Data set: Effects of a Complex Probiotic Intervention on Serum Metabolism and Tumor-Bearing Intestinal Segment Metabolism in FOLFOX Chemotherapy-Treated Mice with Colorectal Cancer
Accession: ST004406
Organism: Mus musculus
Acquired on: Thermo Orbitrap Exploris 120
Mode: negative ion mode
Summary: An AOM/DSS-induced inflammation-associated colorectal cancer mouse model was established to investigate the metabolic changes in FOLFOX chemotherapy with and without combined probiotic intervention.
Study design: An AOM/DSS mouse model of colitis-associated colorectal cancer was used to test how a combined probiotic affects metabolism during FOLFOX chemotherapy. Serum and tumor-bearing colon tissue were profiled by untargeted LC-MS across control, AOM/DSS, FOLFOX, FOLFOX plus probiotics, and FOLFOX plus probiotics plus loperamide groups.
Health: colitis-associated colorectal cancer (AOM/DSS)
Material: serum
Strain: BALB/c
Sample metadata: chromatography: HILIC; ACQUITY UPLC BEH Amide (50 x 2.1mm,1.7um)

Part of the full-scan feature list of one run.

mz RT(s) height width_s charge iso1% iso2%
192.958 106 4.3e5 10 - - -
594.377 106 2.3e5 7 - - -
221.154 106 2.3e5 12 - - -
923.593 106 2.1e5 3 - - -
542.336 106 2.0e5 3 - - -
187.037 106 1.9e5 5 - - -
188.092 107 1.3e6 3 - - -
181.086 107 1.2e6 3 - - -
84.732 107 1.2e6 5 - - -
189.058 107 1.0e6 3 - - -
843.580 107 8.7e5 5 1 56 -
184.097 107 7.7e5 3 - - -
878.599 107 7.7e5 3 - - -
819.538 107 7.6e5 5 - - -
177.040 107 6.2e5 11 - - -
721.381 107 5.5e5 3 - - -
835.511 107 4.8e5 4 - - -
131.034 107 4.3e5 13 - - -
303.143 107 3.9e5 3 - - -
805.603 107 3.2e5 8 - - -
84.396 107 3.0e5 5 - - -
84.843 107 2.8e5 5 - - -
818.590 107 2.5e5 8 - - -
520.375 107 2.4e5 5 - - -
133.050 107 2.2e5 7 - - -
429.239 107 2.1e5 5 - - -
269.211 107 1.6e5 7 - - -
816.571 107 6.3e5 6 - - -
208.061 107 6.0e5 3 - - -
701.411 107 5.2e5 3 - - -
130.087 107 3.5e5 5 - - -
162.022 107 3.1e5 4 - - -
673.523 107 3.0e5 4 - - -
552.308 107 2.7e5 5 - - -
574.344 107 2.4e5 5 - - -
154.036 107 2.1e5 12 - - -
83.063 107 2.1e5 4 - - -
304.235 107 2.0e5 10 - - -
936.596 107 1.7e5 5 - - -
566.381 107 1.5e5 4 - - -
629.319 108 1.4e6 5 1 30 -
750.538 108 1.1e6 7 - - -
572.347 108 8.3e5 5 - - -
253.216 108 6.0e5 38 - - -
393.263 108 4.8e5 5 - - -
132.867 108 4.1e5 48 - - -
975.570 108 3.9e5 3 - - -
518.359 108 3.4e5 4 - - -
473.144 108 2.8e5 3 - - -
237.061 108 2.7e5 11 - - -
654.229 108 2.4e5 4 - - -
676.234 108 2.0e5 5 - - -
865.648 108 1.9e5 7 - - -
912.593 108 1.9e5 5 - - -
305.247 108 1.8e5 11 - - -
151.061 108 1.8e5 3 - - -
138.019 108 1.3e5 9 - - -
642.425 109 1.4e6 5 1 30 35
1101.658 109 1.2e6 4 1 63 53
193.050 109 1.1e6 5 - - -
596.391 109 8.9e5 5 1 28 -
616.468 109 8.1e5 3 1 42 -
528.307 109 7.1e5 5 - - -
496.245 109 4.8e5 17 - - -
179.988 109 4.6e5 19 - - -
796.367 109 4.3e5 3 - - -
187.097 109 3.7e5 4 - - -
614.276 109 3.6e5 3 - - -
652.232 109 3.3e5 5 - - -
356.097 109 3.2e5 4 - - -
660.258 109 3.1e5 5 - - -
669.445 109 3.0e5 3 - - -
640.411 109 2.9e5 5 - - -
241.216 109 2.0e5 11 - - -
660.302 109 2.0e5 3 - - -
1121.628 109 2.0e5 6 - - -
116.071 109 1.4e5 10 - - -
708.346 109 1.4e5 3 - - -
365.232 109 1.7e6 3 1 23 -
666.469 109 1.5e6 5 1 39 -
616.291 109 1.4e6 5 1 21 64
492.344 109 1.4e6 5 1 25 -
437.266 109 1.3e6 3 - - -
94.980 109 1.1e6 11 - - -
634.262 109 8.3e5 4 - - -
632.265 109 8.2e5 5 - - -
636.259 109 7.3e5 5 1 27 46
640.334 109 5.9e5 5 - - -
99.008 109 4.2e5 16 - - -
643.309 109 4.0e5 5 - - -
435.250 109 4.0e5 5 - - -
1128.673 109 3.6e5 3 - - -
1126.657 109 3.5e5 3 - - -
656.308 109 3.2e5 4 - - -
684.346 109 3.1e5 3 - - -
149.045 109 2.9e5 13 - - -
457.234 109 2.9e5 3 - - -
145.014 109 2.7e5 6 - - -
294.178 109 2.7e5 13 - - -
620.285 109 2.1e5 3 - - -
638.401 109 2.0e5 5 - - -
1123.638 109 1.9e5 3 - - -
162.939 109 1.8e5 5 - - -
146.965 110 1.1e6 7 - - -
664.379 110 8.7e5 5 - - -
514.305 110 6.3e5 5 1 32 43
1105.743 110 5.1e5 5 1 71 -
259.012 110 4.8e5 4 - - -
607.335 110 3.7e5 4 - - -
235.973 110 3.3e5 9 - - -
131.071 110 3.1e5 3 - - -
659.282 110 3.0e5 4 - - -
652.454 110 2.9e5 4 - - -
576.284 110 2.6e5 4 - - -
740.362 110 2.4e5 5 - - -
142.050 110 2.4e5 20 - - -
325.183 110 2.3e5 11 - - -
642.333 110 2.1e5 3 - - -
86.024 110 1.9e5 10 - - -
193.001 110 1.9e5 11 - - -
111.020 110 1.9e5 7 - - -
490.292 110 1.8e5 3 - - -
257.238 110 1.5e5 7 - - -
544.316 111 1.5e6 5 1 31 31
538.350 111 1.2e6 5 1 29 -
612.259 111 1.0e6 4 1 31 43
614.394 111 7.0e5 5 1 33 39
433.235 111 6.2e5 5 1 27 -
628.232 111 5.6e5 5 - - -
182.012 111 4.6e5 3 - - -
664.452 111 3.7e5 5 1 43 -
192.049 111 3.7e5 3 - - -
119.016 111 2.8e5 9 - - -
280.067 111 2.5e5 3 - - -
641.413 111 2.4e5 3 - - -
655.251 111 2.3e5 3 - - -
507.327 111 2.2e5 3 - - -
325.079 111 2.1e5 3 - - -
889.698 111 2.1e5 5 - - -
1137.624 111 1.9e5 3 - - -
638.438 111 1.3e6 5 1 37 -
1101.713 111 9.8e5 3 1 62 -
273.170 111 9.7e5 3 - - -
636.303 111 7.1e5 3 1 33 -
155.001 111 6.4e5 11 - - -
639.278 111 4.0e5 3 - - -
662.361 111 3.8e5 4 - - -
630.229 111 3.7e5 3 - - -
571.335 111 3.7e5 3 - - -
608.355 111 2.6e5 3 - - -
887.681 111 2.0e5 5 - - -
147.029 111 1.9e5 5 - - -
497.248 111 1.6e5 10 - - -
151.006 112 1.3e6 3 - - -
1076.640 112 1.2e6 4 - - -
660.347 112 1.1e6 4 1 36 -
588.259 112 8.7e5 4 - - -
569.363 112 7.9e5 5 - - -
604.233 112 6.8e5 4 - - -
676.321 112 6.3e5 4 1 35 -
262.059 112 5.7e5 4 - - -
590.255 112 5.2e5 3 - - -
652.278 112 4.3e5 3 - - -
217.061 112 4.1e5 9 - - -
757.389 112 3.7e5 3 - - -
1107.587 112 3.1e5 3 - - -
615.280 112 3.1e5 3 - - -
286.103 112 2.8e5 3 - - -
517.254 112 2.8e5 11 - - -
570.338 112 2.5e5 3 - - -
1134.606 112 1.9e5 3 - - -
254.062 112 1.6e5 7 - - -
662.437 112 1.0e5 3 - - -
636.347 113 1.7e6 4 1 29 -
138.055 113 1.1e6 3 - - -
1019.606 113 1.0e6 3 1 53 33
226.082 113 1.0e6 4 - - -
612.302 113 8.3e5 4 1 24 36
652.321 113 8.1e5 4 1 34 -
231.077 113 7.3e5 3 - - -
409.234 113 7.2e5 4 1 22 -
201.025 113 6.9e5 12 - - -
628.278 113 5.1e5 4 - - -
113.024 113 5.0e5 18 - - -
606.230 113 4.8e5 3 - - -
494.323 113 3.9e5 5 - - -
97.040 113 3.6e5 10 - - -
712.332 113 3.6e5 3 - - -
636.420 113 3.5e5 4 - - -
537.329 113 3.4e5 3 - - -
981.628 113 3.2e5 3 - - -
957.628 113 3.1e5 3 - - -
659.511 113 3.0e5 5 - - -
564.329 113 2.7e5 3 - - -
297.206 113 2.7e5 7 - - -
172.957 113 2.6e5 7 - - -
127.948 113 2.6e5 12 - - -
736.334 113 2.2e5 3 - - -
817.576 113 2.2e5 3 - - -
624.423 113 2.1e5 3 - - -
161.081 113 2.1e5 3 - - -
641.088 113 1.6e5 9 - - -
995.606 113 8.5e5 3 1 60 -
1099.629 113 8.0e5 3 1 68 -
1124.640 113 6.0e5 3 - - -
303.144 113 4.7e5 3 - - -
611.369 113 3.9e5 5 - - -
528.284 113 3.8e5 3 - - -
588.360 113 3.8e5 3 - - -
576.329 113 3.8e5 4 - - -
1043.604 113 3.5e5 4 1 65 -
630.373 113 3.5e5 3 - - -
631.252 113 2.9e5 3 - - -
205.159 113 2.0e5 11 - - -
572.347 114 1.6e6 3 1 30 45
1121.682 114 1.6e6 3 1 58 -
628.322 114 1.3e6 3 - - -
895.568 114 1.3e6 3 - - -
1073.624 114 1.2e6 5 1 58 -
1098.688 114 9.4e5 4 - - -
552.306 114 8.1e5 3 - - -
156.990 114 7.4e5 12 - - -
540.329 114 7.1e5 4 1 31 -
460.282 114 5.8e5 3 - - -
708.347 114 5.3e5 3 - - -
599.368 114 4.4e5 3 - - -
598.370 114 4.4e5 4 - - -
975.638 114 3.2e5 3 - - -
80.965 114 3.2e5 3 - - -
156.066 114 2.9e5 3 - - -
1047.637 114 2.2e5 5 - - -
214.107 114 1.5e5 6 - - -
528.307 115 1.7e6 3 - - -
256.235 115 1.5e6 40 - - -
604.322 115 1.4e6 4 - - -
664.378 115 1.3e6 3 - - -
777.572 115 1.0e6 3 1 44 -
98.024 115 9.9e5 17 - - -
870.555 115 7.7e5 2 - - -
437.266 115 7.0e5 3 - - -
684.347 115 6.2e5 3 - - -
1145.677 115 5.8e5 4 1 80 -
612.384 115 4.8e5 8 - - -
960.643 115 2.4e5 4 - - -
106.041 115 2.3e5 9 - - -
280.235 115 1.2e6 39 - - -
176.038 115 8.2e5 3 - - -
680.351 115 7.1e5 5 - - -
88.004 115 3.1e5 12 - - -
897.542 116 1.6e6 3 - - -
101.061 116 1.5e6 3 - - -
967.549 116 1.4e6 3 1 62 -
565.360 116 7.7e5 3 - - -
886.403 117 1.6e6 3 - - -
293.175 117 1.3e6 18 - - -
895.529 117 1.2e6 3 - - -
221.640 117 1.2e6 3 - - -
158.060 117 7.2e5 20 - - -
219.174 117 4.7e5 13 - - -
327.232 117 4.1e5 22 - - -
236.104 117 3.5e5 7 - - -
125.900 117 3.1e5 7 - - -
583.332 117 1.3e6 5 - - -
600.328 117 8.2e5 4 - - -
73.029 117 5.3e5 18 - - -
665.381 117 4.4e5 5 - - -
806.494 117 4.3e5 9 - - -
297.242 117 3.2e5 31 - - -
277.216 117 3.0e5 20 - - -
269.247 117 2.6e5 41 - - -
506.324 118 1.6e6 3 - - -
855.498 118 1.4e6 3 1 49 -
544.314 118 9.6e5 3 - - -
782.495 118 6.2e5 7 - - -
1063.690 119 1.1e6 3 - - -
566.345 119 7.6e5 5 - - -
564.329 119 6.6e5 3 - - -
660.347 119 5.9e5 3 - - -
494.322 119 5.8e5 5 - - -
676.322 119 4.8e5 3 - - -
435.250 119 2.6e5 3 - - -
576.330 119 1.4e6 5 1 36 -
580.322 119 1.3e6 3 - - -
119.298 119 6.6e5 3 - - -
792.428 119 4.9e5 3 - - -
136.891 119 4.6e5 3 - - -
119.409 119 3.9e5 3 - - -
133.050 119 3.7e5 5 - - -
228.027 119 3.5e5 3 - - -
97.040 119 2.3e5 4 - - -
537.329 120 1.3e6 3 - - -
116.631 120 1.2e6 3 - - -
555.393 120 9.4e5 3 - - -
138.587 120 6.6e5 3 - - -
116.742 120 6.3e5 3 - - -
158.082 120 3.9e5 3 - - -
712.334 120 3.7e5 4 - - -
191.019 120 3.6e5 4 - - -
652.321 121 1.6e6 4 1 27 -
831.500 121 1.2e6 3 1 59 -
807.500 121 1.1e6 5 1 55 -
568.394 121 1.0e6 3 1 30 -
119.034 121 1.0e6 4 - - -
409.234 121 9.6e5 4 - - -
303.232 121 8.9e5 87 - - -
1047.658 121 8.2e5 3 - - -
559.327 121 7.8e5 3 - - -
901.540 121 7.7e5 3 1 45 -
103.035 121 6.2e5 12 - - -
999.635 121 6.1e5 3 1 63 -
503.295 121 4.7e5 3 - - -
132.867 121 2.8e5 3 - - -
186.087 121 2.3e5 4 - - -
177.040 121 2.2e5 4 - - -
641.088 121 2.1e5 5 - - -
810.525 121 1.6e6 7 1 43 15
809.514 121 1.3e6 2 - - -
494.359 121 1.1e6 3 - - -
117.055 121 8.9e5 3 - - -
498.261 121 7.9e5 3 - - -
528.285 121 5.8e5 3 - - -
612.302 121 5.7e5 3 - - -
109.040 121 4.9e5 9 - - -
151.061 121 4.2e5 4 - - -
201.025 121 4.0e5 5 - - -
588.258 121 3.9e5 2 - - -
838.552 121 3.6e5 5 - - -
106.041 121 3.2e5 4 - - -
227.201 121 2.1e5 52 - - -
466.293 122 1.5e6 3 - - -
582.341 122 4.0e5 3 - - -
543.305 122 3.4e5 3 - - -
617.272 122 3.2e5 5 - - -
615.277 122 3.1e5 2 - - -
186.113 122 2.5e5 3 - - -
121.029 122 1.9e5 3 - - -
683.098 122 1.3e5 14 - - -
329.169 123 9.2e5 3 - - -
516.321 123 9.2e5 3 - - -
561.254 123 9.1e5 3 - - -
947.606 123 8.6e5 3 1 50 -
249.078 123 8.5e5 2 - - -
570.339 123 7.3e5 3 - - -
577.228 123 7.1e5 2 - - -
534.235 123 6.5e5 3 - - -
543.339 123 6.4e5 4 - - -
550.209 123 5.9e5 3 - - -
275.057 123 5.5e5 3 - - -
247.012 123 4.2e5 12 - - -
529.288 123 3.7e5 3 - - -
518.317 123 2.7e5 3 - - -
129.018 123 2.0e5 5 - - -
92.034 123 1.6e6 2 - - -
89.018 123 1.0e6 4 - - -
474.261 123 9.9e5 3 - - -
905.560 123 5.7e5 2 1 54 -
510.235 123 5.3e5 3 - - -
553.228 123 5.0e5 3 - - -
217.052 123 3.6e5 3 - - -
183.015 123 3.4e5 3 - - -
288.985 123 3.0e5 6 - - -
278.036 123 2.7e5 3 - - -
247.062 123 2.1e5 3 - - -
696.367 123 1.8e5 3 - - -
239.076 123 1.2e5 5 - - -
148.979 123 1.1e5 5 - - -
240.035 123 1.0e5 13 - - -
612.386 124 1.5e6 5 1 35 -
537.254 124 8.4e5 3 - - -
179.055 124 7.4e5 4 - - -
277.023 124 5.8e5 8 - - -
610.370 124 5.4e5 5 1 29 -
450.261 124 5.3e5 3 - - -
267.071 124 3.7e5 6 - - -
215.041 124 3.7e5 4 - - -
464.313 124 3.2e5 3 - - -
786.525 124 3.1e5 5 1 60 -
632.354 124 2.8e5 3 - - -
114.024 124 2.8e5 9 - - -
788.540 124 2.7e5 5 1 63 -
140.010 124 2.4e5 4 - - -
252.979 124 1.9e5 3 - - -
927.539 124 1.9e5 3 - - -
903.550 124 1.9e5 5 - - -
162.956 124 1.8e5 6 - - -
162.939 124 1.5e5 36 - - -
189.975 124 1.3e5 7 - - -
121.943 124 1.2e5 15 - - -
115.020 125 1.2e6 6 - - -
190.051 125 1.1e6 6 - - -
197.807 125 1.0e6 3 - - -
270.974 125 7.1e5 5 - - -
195.810 125 6.9e5 3 - - -
71.013 125 6.7e5 5 - - -
291.056 125 6.1e5 5 - - -
313.118 125 4.7e5 3 - - -
199.804 125 4.2e5 4 - - -
397.072 125 3.7e5 3 - - -
279.039 125 3.6e5 3 - - -
396.075 125 2.1e5 3 - - -
